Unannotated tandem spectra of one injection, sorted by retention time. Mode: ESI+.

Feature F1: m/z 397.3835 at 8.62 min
VERY STRONG, > 70 %	176.9680	397.3814
STRONG, 30–70 %	107.0889	109.0999	110.1031	137.1408	148.9745	159.1138	161.1368	163.1513	177.1605	206.9737	236.9937	239.9952	255.0688	329.2444	349.1856	357.1467

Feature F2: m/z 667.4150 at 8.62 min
VERY STRONG, > 70 %	599.4276
STRONG, 30–70 %	227.1959	665.4662
MEDIUM, 10–30 %	187.0735	196.8589	233.1797	420.8010	489.6724	493.3790	499.8069	534.3980	600.4200	604.3807	621.3394	621.4062	633.4491	664.4396	665.5831

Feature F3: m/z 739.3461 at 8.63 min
VERY STRONG, > 70 %	599.4329
STRONG, 30–70 %	162.9076	180.9817	303.8925	349.2005	418.2602	438.2733	462.3506	490.3149	562.6287	600.4266	737.8028
MEDIUM, 10–30 %	117.0878	161.1338	387.1806	444.7184	446.8044	603.5111

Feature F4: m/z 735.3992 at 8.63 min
VERY STRONG, > 70 %	599.4288
STRONG, 30–70 %	158.9634	174.1607	178.1129	185.1155	193.0645	244.1460	254.2187	310.1904	392.3336	400.7338	488.8282	493.3216	506.3167	524.3538	599.9756	637.3226	648.1178

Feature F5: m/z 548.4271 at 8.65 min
VERY STRONG, > 70 %	115.1115	173.1494
STRONG, 30–70 %	115.9633	117.0936	185.1345	214.1611	231.1943	232.1972	233.1797	272.1974	298.7405	299.2355	301.2092	337.8196	463.3856	486.5935	541.3691	542.9012

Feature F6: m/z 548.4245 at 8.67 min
VERY STRONG, > 70 %	115.1124	243.1774
STRONG, 30–70 %	117.0912	173.1544	214.1597	249.2113	269.7213	270.2236	427.3047
MEDIUM, 10–30 %	175.1355	231.1913	234.1857	272.1901	301.2162	359.2575	483.3672	539.9066	542.3876

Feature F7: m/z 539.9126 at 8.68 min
VERY STRONG, > 70 %	117.0932	173.1553
STRONG, 30–70 %	114.8827	115.1101	174.1529	178.1129	185.1372	231.1970	233.2041	234.1735	290.2329	291.2191	314.2828	408.3186	446.7163	507.4303	533.6402	537.3826

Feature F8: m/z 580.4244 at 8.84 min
VERY STRONG, > 70 %	115.1116	173.1533
STRONG, 30–70 %	107.9658	117.0882	121.0289	149.1103	174.1547	184.8883	185.1355	203.1590	214.1682	216.1624	243.1746	249.2095	269.7147	272.1996	351.2577	563.3879

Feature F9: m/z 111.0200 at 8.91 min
VERY STRONG, > 70 %	89.0008	92.9463	100.0117	109.0164
STRONG, 30–70 %	98.9588	111.0185

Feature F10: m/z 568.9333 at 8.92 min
VERY STRONG, > 70 %	115.1118	117.0900	173.1537	214.1540
STRONG, 30–70 %	175.1300	231.1944	243.1704
MEDIUM, 10–30 %	81.0322	233.1768	249.2053	269.7156	289.2332	291.2161	309.2244	369.2559	480.3858	482.3698	552.4995

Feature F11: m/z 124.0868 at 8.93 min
VERY STRONG, > 70 %	124.0872
STRONG, 30–70 %	124.0360
MEDIUM, 10–30 %	123.0867	123.9638

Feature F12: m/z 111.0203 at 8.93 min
VERY STRONG, > 70 %	98.0020	109.0209
MEDIUM, 10–30 %	111.0205

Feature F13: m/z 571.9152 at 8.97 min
VERY STRONG, > 70 %	117.0921	173.1552	243.1706
STRONG, 30–70 %	115.1137	175.1335	177.1458	185.1307	233.1705	269.7193	289.2467	309.2182	415.3502	503.3518
MEDIUM, 10–30 %	99.0829	101.0982	117.1201	139.0751	174.1554

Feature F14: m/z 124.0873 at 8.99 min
VERY STRONG, > 70 %	124.0882
WEAK, ≤ 10 %	100.0933

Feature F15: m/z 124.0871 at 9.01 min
VERY STRONG, > 70 %	124.0871
MEDIUM, 10–30 %	92.9981

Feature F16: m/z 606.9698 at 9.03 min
VERY STRONG, > 70 %	115.1124	173.1559	272.1979
STRONG, 30–70 %	117.0887	140.0755	157.0990	171.1462	231.1903	233.1683	255.2306	283.2643	299.2387	327.7884	356.7821	581.0822	597.1008	598.4520	600.4401

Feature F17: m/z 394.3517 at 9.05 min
VERY STRONG, > 70 %	394.3484
STRONG, 30–70 %	82.9466	85.0968	127.1087	158.9697	173.1100	214.9392	215.8904	250.1553	251.1656	322.2506	323.8124	333.1837	336.2643	346.7831	349.2928	358.7671
MEDIUM, 10–30 %	226.9504

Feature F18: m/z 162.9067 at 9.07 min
VERY STRONG, > 70 %	121.9555	162.9030
STRONG, 30–70 %	115.9631	116.9693

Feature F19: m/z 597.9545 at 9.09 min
VERY STRONG, > 70 %	115.1110	173.1543	214.1579
STRONG, 30–70 %	99.0786	101.0981	157.1214	231.1907	233.1721	289.2308	371.2358	403.7995
MEDIUM, 10–30 %	117.0916	118.0944	174.1606	183.2162	219.2127	272.7015	520.9675

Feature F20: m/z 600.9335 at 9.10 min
VERY STRONG, > 70 %	115.1111	173.1528
STRONG, 30–70 %	77.0831	116.1153	117.0933	214.1561	231.1965	241.2007	243.1756	253.0692	289.2308	290.2358	298.7437	301.7164	328.2637	347.2749	415.8362	598.4570

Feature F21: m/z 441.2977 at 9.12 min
VERY STRONG, > 70 %	441.3021
STRONG, 30–70 %	107.9670
MEDIUM, 10–30 %	162.9151	176.9975	181.9483	191.0175	191.1714	216.9639	251.9131	263.8906	346.7824	349.7205	369.9117	392.3412	405.3230	425.1467	425.3722	435.2029

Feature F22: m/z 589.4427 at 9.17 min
VERY STRONG, > 70 %	117.0916	243.1776
STRONG, 30–70 %	87.0407	155.9599	158.9661	161.8587	173.1546	185.1344	200.9549	231.1834	252.8795	272.1963	304.9155	391.0115	518.7829	528.9064	575.2555	587.4178

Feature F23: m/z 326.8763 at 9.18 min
VERY STRONG, > 70 %	158.9651
STRONG, 30–70 %	116.9737	184.8964	199.9022	200.1131	204.8569	215.8848	228.9039	243.8787	245.8821	256.8943	261.8924	281.9008	287.3103	310.2426	311.1853
MEDIUM, 10–30 %	209.9125	269.1774

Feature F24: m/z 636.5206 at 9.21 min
VERY STRONG, > 70 %	173.1535	351.2202
STRONG, 30–70 %	87.0443	99.1210	115.1106	160.1132	190.8993	193.1996	233.1772	252.8762	278.0753	283.2708	338.9492	400.7293	413.3647	532.3818	627.9716	629.9459

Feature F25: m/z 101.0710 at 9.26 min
VERY STRONG, > 70 %	101.0717

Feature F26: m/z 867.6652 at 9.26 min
VERY STRONG, > 70 %	269.2484	281.2458
STRONG, 30–70 %	161.1235	198.8636	219.2038	241.2599	249.2225	255.2877	265.7570	295.2594	323.2190	424.3394	864.3685	865.7109	867.6698
MEDIUM, 10–30 %	253.2178	491.3405	737.5158

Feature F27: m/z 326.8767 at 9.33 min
VERY STRONG, > 70 %	90.9777	158.9646
STRONG, 30–70 %	129.9846	191.9030	209.1268	210.8928	226.0942	233.8963	261.8958	279.9059	280.9001	284.9073	302.9190	324.9331	325.2342
MEDIUM, 10–30 %	174.9957	275.9214	281.9073

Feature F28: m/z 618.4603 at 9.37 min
VERY STRONG, > 70 %	80.9526	175.1351	242.8507
STRONG, 30–70 %	115.1083	117.0917	173.1516	233.1742	234.1757	244.8477	251.2062	256.9606	278.8245	291.2113	343.7820	444.7212	573.3626	614.7840	618.4518

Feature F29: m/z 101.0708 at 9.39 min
VERY STRONG, > 70 %	101.0722
STRONG, 30–70 %	101.0061

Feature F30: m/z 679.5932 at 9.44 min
VERY STRONG, > 70 %	227.1992	255.2341
STRONG, 30–70 %	97.0637	175.1382	180.8774	214.1505	216.9224	229.2109	256.2329	282.2682	342.8457	342.8879	441.7844	581.4468	676.3707	676.5826	676.7606	679.5834

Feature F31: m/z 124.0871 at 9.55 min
VERY STRONG, > 70 %	124.0871
WEAK, ≤ 10 %	107.0600

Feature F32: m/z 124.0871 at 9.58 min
VERY STRONG, > 70 %	124.0874
MEDIUM, 10–30 %	107.0704

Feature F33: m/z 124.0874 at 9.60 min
VERY STRONG, > 70 %	124.0886
MEDIUM, 10–30 %	105.9522

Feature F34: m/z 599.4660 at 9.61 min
VERY STRONG, > 70 %	411.3659	412.3673
STRONG, 30–70 %	161.0807	168.0371	201.1240	244.1831	282.2514	315.1571	338.2872	352.8072	365.0302	413.3664	431.1812	442.7082
MEDIUM, 10–30 %	216.9200	350.7995	595.9357	596.4939

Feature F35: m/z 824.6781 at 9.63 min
VERY STRONG, > 70 %	824.6838
STRONG, 30–70 %	255.2324	256.2323	269.2430
MEDIUM, 10–30 %	117.0896	123.1173	186.8799	241.2094	259.9231	343.2809	412.2391	538.8679	608.4272	662.6452	664.6322	672.5018	699.9496	822.6964

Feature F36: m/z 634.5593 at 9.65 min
VERY STRONG, > 70 %	255.2311
STRONG, 30–70 %	85.0985	100.0811	107.9668	137.0287	153.1226	180.9144	213.1823	226.9472	227.2013	300.8669	338.2609	429.2918	505.3809	631.4741	632.5971
MEDIUM, 10–30 %	451.8642	465.8826

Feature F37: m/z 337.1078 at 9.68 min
VERY STRONG, > 70 %	337.1115
STRONG, 30–70 %	158.9632	186.0605	335.2991
MEDIUM, 10–30 %	151.0952	259.8916	320.3341
WEAK, ≤ 10 %	164.9589

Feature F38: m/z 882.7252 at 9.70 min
VERY STRONG, > 70 %	882.7310
STRONG, 30–70 %	99.0756	145.1233	146.1274	184.8856	207.9099	226.9481	247.1994	269.2434	272.1766	327.9289	577.4509	613.9283	698.4955	877.9649	880.5945	880.7548	880.9353

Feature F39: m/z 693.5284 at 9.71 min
VERY STRONG, > 70 %	115.1100	693.5304
STRONG, 30–70 %	101.0961	173.1570	231.1942	284.8155	292.2170	685.5234	687.4882
MEDIUM, 10–30 %	132.9868	173.1938	244.1893	255.2318	272.7114	273.8583	356.7859	385.1918	688.0113

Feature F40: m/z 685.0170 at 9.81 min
VERY STRONG, > 70 %	115.1134	117.0906	214.1568
STRONG, 30–70 %	90.9789	116.1151	173.1494	175.1347	231.1994	233.1769	243.1776	298.7342	487.3191
MEDIUM, 10–30 %	185.1277	244.1765	272.1942	327.7628	424.3308	429.2864

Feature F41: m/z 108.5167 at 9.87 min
VERY STRONG, > 70 %	108.0847	108.5171

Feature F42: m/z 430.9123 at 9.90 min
VERY STRONG, > 70 %	226.9516
STRONG, 30–70 %	158.9623
MEDIUM, 10–30 %	80.9492	184.8855	212.1303	227.9574	264.0229	296.9390	301.2503	330.8222	362.8493	362.9236	363.9142	387.1997	403.2443
WEAK, ≤ 10 %	182.8933	294.9469	411.4372

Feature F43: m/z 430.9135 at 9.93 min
VERY STRONG, > 70 %	226.9503
STRONG, 30–70 %	90.9762	158.9629	252.8731
MEDIUM, 10–30 %	91.9798	158.9933	182.1038	184.8936	227.9527	228.9610	267.9881	294.9384	315.9509	331.8788	349.0664	362.9189	365.9040	420.8331

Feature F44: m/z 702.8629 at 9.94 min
VERY STRONG, > 70 %	226.9503	698.9905	699.4861
STRONG, 30–70 %	223.9204	309.8155	385.2619	428.8354	430.9189	442.8752	653.7113	700.0054	700.6771
MEDIUM, 10–30 %	99.0755	308.8750	415.2039	605.7834	607.4139	700.9719

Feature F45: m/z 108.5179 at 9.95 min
VERY STRONG, > 70 %	98.0139
MEDIUM, 10–30 %	88.0226	89.0085	89.9622	91.0112	97.0089	97.0283	98.9628	100.0167	107.0118
WEAK, ≤ 10 %	86.9998	90.9467	97.9489	102.0779

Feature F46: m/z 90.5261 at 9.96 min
VERY STRONG, > 70 %	88.0245
STRONG, 30–70 %	79.0196
MEDIUM, 10–30 %	82.0385	87.9961
WEAK, ≤ 10 %	87.9071

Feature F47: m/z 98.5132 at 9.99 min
VERY STRONG, > 70 %	87.0042	96.0104
STRONG, 30–70 %	88.0224
MEDIUM, 10–30 %	77.9992	79.0193	97.0091
WEAK, ≤ 10 %	80.9956	82.0222	88.0088	88.0375	90.0069	90.9524	95.0121

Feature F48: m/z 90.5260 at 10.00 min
VERY STRONG, > 70 %	88.0234
STRONG, 30–70 %	87.0046
MEDIUM, 10–30 %	79.0178

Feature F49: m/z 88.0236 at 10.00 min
VERY STRONG, > 70 %	86.0061
STRONG, 30–70 %	76.9993	77.9994	79.0184

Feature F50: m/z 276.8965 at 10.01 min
VERY STRONG, > 70 %	253.8803	276.8960
STRONG, 30–70 %	215.9010	235.8644
MEDIUM, 10–30 %	143.9987	208.8786	217.8574	226.8910	228.9006	231.9545	235.9041	238.9089	241.8900	245.9161	252.8678	252.8982	254.8879	255.9158

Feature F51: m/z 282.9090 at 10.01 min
VERY STRONG, > 70 %	259.8918
STRONG, 30–70 %	218.8697
MEDIUM, 10–30 %	156.8945	190.8736	191.8699	202.8714	206.8706	208.8813	213.8866	226.8986	228.8600	231.9008	236.8781	241.8854	254.8871	260.8966	261.8822	266.9106

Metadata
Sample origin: Homo sapiens
Mass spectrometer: maXis
Study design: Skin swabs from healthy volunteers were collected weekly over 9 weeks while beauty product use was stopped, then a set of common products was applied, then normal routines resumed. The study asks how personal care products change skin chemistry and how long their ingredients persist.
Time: week 6.5
Method: C18 positive ESI, maXis Q-TOF
Clinical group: healthy
Treatment: common beauty products applied
Material: skin swab, Arm
Data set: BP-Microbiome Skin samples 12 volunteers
